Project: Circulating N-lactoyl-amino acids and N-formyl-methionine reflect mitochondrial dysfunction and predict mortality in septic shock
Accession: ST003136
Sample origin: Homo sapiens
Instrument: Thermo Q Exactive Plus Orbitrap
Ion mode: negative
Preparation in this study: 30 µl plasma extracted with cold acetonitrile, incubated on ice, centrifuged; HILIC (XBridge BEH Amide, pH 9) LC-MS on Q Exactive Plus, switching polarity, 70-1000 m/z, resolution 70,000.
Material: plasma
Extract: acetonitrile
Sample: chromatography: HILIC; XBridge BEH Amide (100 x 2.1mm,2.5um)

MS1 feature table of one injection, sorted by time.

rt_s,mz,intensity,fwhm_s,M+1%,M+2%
477,380.935,6.5e4,50,-,-
477,196.984,5.0e4,260,-,-
477,360.935,3.4e4,41,-,-
479,187.120,3.9e4,13,-,-
481,278.000,3.8e4,94,-,-
482,182.032,4.5e5,230,-,-
482,213.086,2.2e5,11,10,-
482,397.048,3.4e4,11,-,-
483,277.089,1.4e5,12,-,-
483,359.093,5.4e4,11,-,-
483,311.146,4.6e4,14,-,-
483,419.114,3.9e4,11,-,-
483,131.077,3.8e4,15,-,-
483,178.059,3.0e4,11,-,-
484,94.981,6.8e5,127,-,-
484,255.108,5.8e5,15,9,-
484,305.048,4.3e5,22,-,-
484,195.086,2.2e5,15,-,-
484,337.111,1.2e5,12,-,-
484,375.067,1.2e5,11,-,-
484,327.176,1.1e5,9,-,-
484,251.041,1.1e5,31,-,-
484,171.075,9.7e4,24,-,-
484,285.155,9.2e4,11,-,-
484,391.041,6.1e4,14,-,-
484,299.074,4.5e4,19,-,-
484,333.045,4.4e4,34,-,-
484,156.078,4.2e4,14,-,-
484,306.047,4.0e4,19,-,-
484,347.216,3.7e4,10,-,-
484,451.201,3.1e4,9,-,-
484,487.177,3.0e4,12,-,-
484,371.001,2.9e4,36,-,-
485,293.063,2.4e5,15,7,-
485,271.081,1.5e5,15,-,-
485,369.198,1.0e5,10,-,-
485,253.078,4.6e4,26,-,-
485,413.023,4.1e4,16,-,-
485,131.087,3.4e4,15,-,-
487,145.062,2.1e5,89,-,-
